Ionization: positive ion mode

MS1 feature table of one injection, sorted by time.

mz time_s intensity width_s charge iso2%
283.175 146 2.1e4 2 - -
239.966 146 6.6e3 24 - -
686.314 147 2.2e4 2 - -
703.360 147 2.1e4 2 - -
466.774 147 1.7e4 2 2 -
155.154 147 1.7e4 2 - -
362.636 147 1.6e4 2 - -
371.155 147 1.4e4 2 2 -
255.942 147 1.2e4 11 - -
504.937 147 8.8e3 2 - -
357.144 147 7.0e3 2 - -
359.227 147 3.4e4 2 1 -
255.945 147 1.1e4 4 - -
403.888 147 6.7e3 3 3 -
319.128 148 1.2e4 3 1 -
548.944 148 7.6e3 2 3 -
273.955 148 7.2e3 3 - -
433.260 148 6.7e3 2 - -
447.525 148 3.6e4 2 3 -
336.144 148 1.0e4 2 - -
460.169 148 7.4e3 2 - -
301.117 148 6.7e3 3 - -
408.168 148 5.7e3 2 - -
118.122 148 5.7e3 6 - -
486.293 148 2.5e4 2 1 70
436.197 148 1.8e4 2 1 -
335.896 148 1.4e4 1 2 -
507.019 148 1.3e4 2 - -
516.007 148 9.7e3 2 - -
670.780 148 9.1e3 2 2 -
515.756 148 8.7e3 3 2 -
442.198 148 7.1e3 3 - -
413.005 148 6.9e3 2 - -
418.730 148 6.4e3 3 2 -
405.817 148 5.9e3 2 - -
412.806 148 5.8e3 2 - -
646.839 148 5.6e3 2 - -
389.552 148 5.1e3 3 3 -
418.246 148 5.1e3 3 - -
147.035 148 4.8e3 15 - -
461.248 149 3.4e4 2 3 -
353.655 149 2.1e4 2 2 -
691.369 149 1.8e4 2 2 -
405.215 149 1.7e4 2 - -
674.684 149 1.5e4 2 3 -
454.726 149 1.5e4 2 2 -
417.245 149 1.4e4 2 2 -
406.685 149 1.4e4 2 2 -
617.328 149 1.4e4 2 - -
443.690 149 1.3e4 2 2 -
405.618 149 1.2e4 2 - -
706.295 149 1.2e4 2 2 -
465.878 149 1.0e4 2 1 -
473.902 149 9.4e3 2 3 -
309.174 149 8.6e3 2 2 -
304.160 149 8.3e3 3 - -
414.217 149 7.1e3 3 - -
698.309 149 7.1e3 2 2 -
596.322 149 6.9e3 2 1 -
535.754 149 6.8e3 2 - -
363.140 149 6.4e3 4 2 -
300.663 149 5.2e3 2 - -
466.544 149 5.2e3 2 3 -
687.670 149 5.1e3 2 - -
458.771 149 5.1e3 2 - -
353.904 149 1.5e4 2 - -
405.415 149 1.4e4 3 - -
484.188 149 7.5e3 3 3 -
700.396 149 4.7e3 2 - -
534.741 149 2.5e4 2 2 -
715.832 149 1.8e4 2 2 -
490.547 149 1.2e4 1 - -
479.203 149 7.5e3 2 - -
484.181 149 6.1e3 3 3 -
128.019 149 1.7e4 222 - -
370.203 149 8.5e3 2 3 -
350.875 149 6.9e3 2 3 -
775.342 149 6.1e3 2 - -
481.247 149 4.9e3 2 - -
368.164 149 4.7e3 2 - -
174.022 150 1.7e4 3 - -
779.855 150 1.3e4 3 2 -
515.257 150 6.4e3 2 - -
507.593 150 6.4e3 2 3 -
505.601 150 6.1e3 3 - -
515.585 150 5.6e3 1 - -
467.260 150 5.0e3 1 - -
520.244 150 3.5e4 3 3 -
760.880 150 2.9e4 3 2 -
252.094 150 1.1e4 2 - -
771.871 150 9.8e3 2 2 -
501.575 150 9.1e3 2 3 -
532.887 150 8.4e3 2 3 -
514.916 150 7.4e3 2 - -
126.997 150 5.4e3 2 - -
352.220 150 1.2e4 2 - -
236.999 150 5.5e3 4 - -
451.751 151 2.8e4 2 2 -
450.918 151 7.2e3 3 3 -
470.724 151 5.6e3 4 - -
386.170 151 3.1e4 2 - -
316.052 151 2.8e4 1 - -
198.938 151 1.9e4 1 - -
188.916 151 1.3e4 1 - -
429.253 151 1.2e4 2 - -
231.907 151 1.1e4 73 - -
280.092 151 7.3e3 2 - -
585.372 151 7.1e3 2 - -
388.682 152 3.3e4 2 2 -
530.556 152 3.1e4 2 3 -
393.431 152 2.8e4 2 - -
417.245 152 2.4e4 2 1 -
795.330 152 2.4e4 2 2 -
765.650 152 2.3e4 1 2 -
548.529 152 1.9e4 2 3 -
504.581 152 1.6e4 2 3 -
842.380 152 1.5e4 2 1 -
715.833 152 1.4e4 2 - -
541.204 152 1.3e4 2 - -
457.214 152 1.2e4 2 2 -
814.306 152 1.1e4 2 2 -
314.544 152 9.2e3 2 - -
396.418 152 8.5e3 2 - -
528.220 152 8.2e3 3 - -
785.846 152 8.1e3 1 2 -
806.320 152 7.7e3 2 2 -
484.881 152 6.9e3 4 - -
541.538 152 6.0e3 2 - -
792.320 152 5.9e3 2 - -
407.905 152 5.4e3 2 - -
405.906 152 5.2e3 2 - -
485.222 152 5.2e3 2 - -
314.746 152 5.1e3 2 - -
617.326 152 3.2e4 2 1 -
803.317 152 3.0e4 2 2 -
761.309 152 2.9e4 2 1 -
388.935 152 2.7e4 2 2 -
400.133 152 2.5e4 2 - -
622.292 152 1.7e4 2 - -
528.559 152 1.7e4 3 3 -
589.320 152 1.6e4 2 1 -
396.670 152 1.6e4 2 - -
745.382 152 1.5e4 2 1 -
398.169 152 1.4e4 2 2 -
304.161 152 1.2e4 2 - -
398.420 152 1.2e4 2 2 -
314.344 152 1.2e4 2 - -
543.208 152 1.1e4 3 3 -
522.236 152 1.1e4 1 - -
381.158 152 1.1e4 2 2 -
411.650 152 1.0e4 2 2 -
913.415 152 1.0e4 2 1 -
688.362 152 9.0e3 2 - -
787.348 152 8.4e3 2 - -
411.901 152 8.2e3 2 - -
525.564 152 7.3e3 2 - -
557.754 152 6.8e3 2 - -
407.656 152 6.1e3 2 - -
568.535 152 5.9e3 2 3 -
383.194 152 5.6e3 2 - -
419.106 152 4.7e3 2 - -
521.269 152 2.7e4 2 - -
613.785 152 2.2e4 2 2 -
307.393 152 1.8e4 2 - -
397.077 152 1.4e4 1 3 -
307.643 152 1.1e4 2 - -
437.753 152 1.1e4 2 2 -
463.757 152 8.6e3 2 - -
295.128 152 7.7e3 2 - -
304.820 152 6.1e3 2 3 -
874.497 152 5.7e3 2 - -
606.290 152 5.3e3 2 - -
520.255 153 1.3e4 3 3 -
263.138 153 1.2e4 3 - -
820.902 153 7.8e3 3 2 -
420.919 153 7.4e3 2 - -
588.777 153 6.9e3 2 - -
473.575 153 6.7e3 2 3 -
456.725 153 6.5e3 2 - -
404.195 153 5.7e3 2 3 -
118.064 153 5.6e3 3 - -
632.752 153 5.1e3 2 - -
460.923 153 2.6e4 2 3 -
471.220 153 2.2e4 2 2 -
690.881 153 9.8e3 2 2 -
560.253 153 7.4e3 2 3 -
642.287 153 6.2e3 2 2 -
588.524 153 6.0e3 2 - -
415.886 153 5.8e3 3 - -
327.200 153 3.1e4 2 1 -
344.226 153 1.8e4 2 - -
301.696 153 7.3e3 2 - -
384.235 153 6.2e3 2 - -
333.800 154 1.9e4 2 3 -
500.195 154 1.7e4 2 - -
427.703 154 1.1e4 2 - -
552.265 154 6.1e3 8 - -
273.951 154 5.5e3 3 - -
346.448 154 4.9e3 2 - -
570.263 154 2.1e4 2 2 -
381.673 154 1.5e4 2 2 -
359.152 154 1.3e4 2 - -
538.220 154 7.8e3 3 - -
372.833 154 6.2e3 2 3 -
566.734 154 2.2e4 2 2 -
390.805 154 1.1e4 3 - -
558.748 154 8.6e3 2 1 -
585.705 154 5.4e3 2 2 -
463.909 155 2.3e4 2 3 -
340.819 155 1.4e4 2 - -
372.219 155 1.2e4 3 2 -
341.158 155 8.2e3 2 - -
632.320 155 8.0e3 2 - -
695.357 155 6.7e3 2 2 -
403.198 155 6.2e3 2 - -
118.122 155 5.3e3 2 - -
474.244 155 1.5e4 2 2 -
474.496 155 1.3e4 2 2 -
358.199 155 7.0e3 2 - -
273.955 155 5.9e3 5 - -
443.257 155 2.5e4 2 2 -
459.986 155 9.2e3 2 2 -
309.649 155 7.1e3 2 - -
471.599 155 5.6e3 2 3 -
301.631 155 5.2e3 2 - -
401.837 156 3.7e4 2 3 -
461.266 156 2.1e4 2 2 -
602.249 156 1.3e4 2 2 -
255.942 156 1.1e4 5 - -
414.489 156 7.7e3 2 3 -
460.238 156 7.6e3 2 - -
386.730 156 6.1e3 2 2 -
320.495 156 5.6e3 2 - -
489.597 156 5.1e3 2 - -
523.316 156 7.6e3 2 2 -
554.285 156 5.6e3 2 - -
467.218 156 4.7e3 2 - -
828.084 156 1.4e4 3 - -
475.208 156 1.1e4 2 - -
827.922 156 1.1e4 2 3 -
828.424 156 9.9e3 3 - -
139.017 156 8.7e3 195 - -
317.475 156 7.6e3 2 - -
272.936 156 6.8e3 3 - -
612.310 156 5.9e3 3 - -
710.510 156 5.3e3 2 - -
709.652 156 4.7e3 3 - -
548.933 156 4.7e3 2 - -
710.081 156 1.8e4 2 - -
710.222 156 1.4e4 2 - -
709.791 156 1.3e4 3 - -
460.836 156 8.3e3 2 - -
449.745 156 7.9e3 2 - -
710.365 156 7.6e3 2 - -
621.454 156 5.3e3 2 - -
237.002 156 4.9e3 7 - -
621.569 156 4.7e3 2 - -
397.887 157 1.9e4 2 3 -
395.488 157 1.5e4 2 - -
709.939 157 1.4e4 3 - -
671.781 157 1.2e4 2 2 -
621.322 157 6.4e3 2 - -
416.539 157 3.4e4 2 3 -
573.759 157 2.8e4 2 1 -
774.397 157 2.0e4 2 1 -
624.304 157 1.6e4 1 2 -
406.675 157 1.6e4 2 2 -
387.706 157 1.1e4 2 - -
616.314 157 1.0e4 2 2 -
511.261 157 9.9e3 1 - -
411.218 157 7.9e3 2 3 -
538.294 157 7.7e3 2 2 -
395.830 157 7.3e3 2 - -
271.454 157 7.2e3 2 - -
592.727 157 6.8e3 2 2 -
485.270 157 6.4e3 2 - -
312.911 157 6.4e3 2 - -
598.356 157 6.2e3 2 1 -
314.629 157 5.5e3 2 - -
407.173 157 5.3e3 2 - -
357.141 157 5.3e3 3 - -
306.659 157 4.7e3 1 - -
643.273 157 4.7e3 2 - -
586.333 157 3.0e4 2 2 -
608.313 157 2.5e4 2 2 -
419.170 157 2.2e4 1 3 -
597.321 157 1.5e4 2 2 -
594.312 157 1.1e4 2 2 -
628.254 157 1.1e4 2 1 -
464.856 157 7.7e3 2 - -
647.790 157 6.4e3 2 - -
177.953 157 6.1e3 15 - -
515.252 157 5.9e3 2 3 -
431.817 157 5.9e3 2 - -
429.189 157 5.0e3 2 - -
476.269 158 2.5e4 2 - -
677.803 158 2.1e4 2 2 -
637.784 158 1.5e4 2 2 -
442.587 158 1.2e4 3 3 -
417.199 158 1.1e4 2 - -
396.546 158 8.3e3 2 3 -
525.808 158 6.4e3 2 2 -
338.162 158 1.4e4 3 - -
500.598 158 9.8e3 1 3 -
338.658 158 5.9e3 2 - -
736.391 158 3.4e4 2 2 -
758.373 158 2.3e4 2 2 -
477.251 158 2.0e4 2 2 -
747.380 158 1.8e4 2 2 -
496.587 158 1.7e4 2 3 -
417.892 158 9.2e3 2 3 -
797.853 158 8.9e3 2 2 -
358.950 158 8.8e3 2 - -
512.769 158 8.5e3 2 - -
372.693 158 8.0e3 2 - -
766.354 158 6.7e3 2 2 -
420.228 158 6.7e3 2 2 -
372.944 158 6.1e3 2 - -
800.858 158 5.8e3 2 2 -
426.267 158 5.5e3 2 - -
390.806 159 3.0e4 2 - -
755.364 159 2.0e4 2 2 -
744.376 159 2.0e4 2 2 -
562.615 159 1.9e4 2 3 -
626.330 159 1.6e4 2 2 -
488.003 159 1.5e4 2 2 -
325.840 159 1.2e4 2 - -
325.671 159 1.2e4 2 - -
369.084 159 1.1e4 2 2 -
363.960 159 1.1e4 2 - -
661.266 159 1.0e4 2 - -
699.213 159 8.8e3 2 - -
494.774 159 7.0e3 2 2 -
650.338 159 6.2e3 2 - -
501.181 159 6.0e3 2 - -
366.901 159 5.6e3 2 - -
763.343 159 5.5e3 2 2 -
414.193 159 5.4e3 2 - -
126.989 159 5.2e3 7 - -
390.603 159 2.8e4 2 - -
488.257 159 2.0e4 3 - -
391.006 159 1.8e4 3 - -
538.939 159 9.7e3 1 - -
683.246 159 8.8e3 2 1 -
563.288 159 8.1e3 2 - -
391.204 159 7.7e3 3 - -
572.219 159 5.6e3 2 - -
190.088 159 5.5e3 2 - -
650.661 159 5.0e3 3 3 -
399.861 159 1.9e4 2 3 -
599.286 159 1.8e4 2 2 -
412.511 159 1.2e4 2 - -
540.749 159 8.4e3 2 - -
325.205 159 8.2e3 1 3 -
588.331 159 7.2e3 2 - -
332.216 159 5.3e3 2 - -
388.253 160 3.2e4 2 - -
371.226 160 1.8e4 2 - -
538.739 160 7.6e3 2 - -
433.225 160 5.8e3 2 - -
359.494 160 1.3e4 2 3 -
509.238 160 1.1e4 3 2 -
491.256 160 6.2e3 2 2 -
389.252 160 5.4e3 2 - -
305.168 160 5.3e3 2 - -
552.738 160 5.3e3 2 - -
465.875 160 1.1e4 2 1 -
458.549 160 1.1e4 2 3 -
496.787 160 9.6e3 2 - -
352.479 160 6.6e3 2 - -
376.161 160 5.3e3 2 - -
667.095 160 4.9e3 2 - -
353.903 161 3.0e4 2 - -
698.310 161 1.9e4 2 2 -
687.588 161 1.5e4 2 2 -
717.277 161 8.4e3 2 2 -
466.539 161 7.4e3 2 3 -
478.521 161 6.3e3 2 - -
496.495 161 5.8e3 1 - -
544.753 161 1.5e4 2 1 -
725.264 161 1.0e4 2 2 -
474.256 161 9.0e3 2 - -
573.267 161 7.3e3 2 2 -
533.289 161 6.0e3 2 - -
469.008 161 5.9e3 2 - -
672.351 161 2.5e4 2 2 -
418.204 161 1.4e4 2 - -
833.887 161 1.2e4 2 2 -
426.938 161 1.2e4 2 2 -
413.458 161 1.1e4 2 - -
550.940 161 1.1e4 2 3 -
413.710 161 1.1e4 2 2 -
578.312 161 1.0e4 2 2 -
413.960 161 1.0e4 2 - -
531.612 161 7.6e3 2 3 -
825.905 161 6.9e3 2 1 -
728.888 161 6.9e3 2 2 -
852.864 161 6.3e3 2 2 -
486.604 161 5.9e3 2 - -
373.181 161 5.3e3 2 - -
